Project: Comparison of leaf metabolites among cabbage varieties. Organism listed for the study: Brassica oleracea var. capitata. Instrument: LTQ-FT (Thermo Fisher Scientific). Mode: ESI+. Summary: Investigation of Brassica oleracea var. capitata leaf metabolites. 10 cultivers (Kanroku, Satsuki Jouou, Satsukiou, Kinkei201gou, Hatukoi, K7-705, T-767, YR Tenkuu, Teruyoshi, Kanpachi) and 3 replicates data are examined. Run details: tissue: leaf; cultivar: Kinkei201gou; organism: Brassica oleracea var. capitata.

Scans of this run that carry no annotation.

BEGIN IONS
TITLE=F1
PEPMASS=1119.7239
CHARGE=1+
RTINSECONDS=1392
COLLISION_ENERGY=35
618.664 18
895.160 100
955.592 48
1032.857 100
1075.895 34
1101.223 48
END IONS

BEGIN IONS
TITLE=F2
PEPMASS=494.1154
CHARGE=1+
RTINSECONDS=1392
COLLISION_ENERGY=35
177.008 10
209.030 8
231.179 13
306.047 7
365.041 100
419.019 14
END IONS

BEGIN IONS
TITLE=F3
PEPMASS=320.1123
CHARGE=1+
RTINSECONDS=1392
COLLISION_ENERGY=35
130.123 24
242.091 66
254.182 9
260.038 56
272.143 10
284.175 5
302.075 100
END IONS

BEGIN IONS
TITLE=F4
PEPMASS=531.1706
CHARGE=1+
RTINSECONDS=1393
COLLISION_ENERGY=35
175.032 11
207.125 93
291.089 5
351.096 33
368.999 100
END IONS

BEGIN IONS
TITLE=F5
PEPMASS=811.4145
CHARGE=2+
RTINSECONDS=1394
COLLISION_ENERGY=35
666.077 11
680.086 44
680.978 8
722.564 11
727.656 5
736.598 100
737.516 13
787.860 10
788.612 14
793.215 5
794.077 5
801.753 5
1065.477 7
1164.522 14
1165.575 10
1221.609 5
1222.582 5
END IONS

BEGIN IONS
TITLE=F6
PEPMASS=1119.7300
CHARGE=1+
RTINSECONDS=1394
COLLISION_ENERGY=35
399.925 31
558.932 20
562.518 50
764.330 71
777.110 21
851.294 11
924.189 14
957.384 31
1055.122 100
1091.741 23
1101.499 98
END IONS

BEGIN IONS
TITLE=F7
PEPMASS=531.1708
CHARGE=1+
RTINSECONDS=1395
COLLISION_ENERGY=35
175.038 13
207.080 88
351.010 35
369.006 100
END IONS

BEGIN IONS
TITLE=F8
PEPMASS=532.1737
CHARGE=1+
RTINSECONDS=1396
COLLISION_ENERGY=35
175.138 10
176.113 4
207.107 82
208.080 59
351.156 15
352.064 37
369.030 40
370.128 100
END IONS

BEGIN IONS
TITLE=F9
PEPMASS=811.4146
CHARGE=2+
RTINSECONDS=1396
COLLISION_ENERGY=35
665.756 10
666.523 12
680.091 71
680.974 14
722.612 21
727.811 5
736.307 63
737.028 100
788.061 24
788.960 5
793.385 13
794.144 5
801.786 8
1065.493 10
1066.515 5
1164.578 22
1165.601 13
1166.661 6
1221.600 8
1222.621 6
END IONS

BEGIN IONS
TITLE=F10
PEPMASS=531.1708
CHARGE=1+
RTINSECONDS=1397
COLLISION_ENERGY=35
175.058 19
207.102 99
351.114 40
369.021 100
END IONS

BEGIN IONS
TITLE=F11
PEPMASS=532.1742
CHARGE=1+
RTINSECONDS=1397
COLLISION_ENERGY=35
175.088 8
207.117 91
208.202 57
350.992 13
352.171 36
369.161 46
370.149 100
END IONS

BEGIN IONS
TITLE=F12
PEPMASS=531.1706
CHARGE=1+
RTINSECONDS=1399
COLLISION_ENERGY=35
175.080 17
207.084 100
351.098 34
369.089 100
END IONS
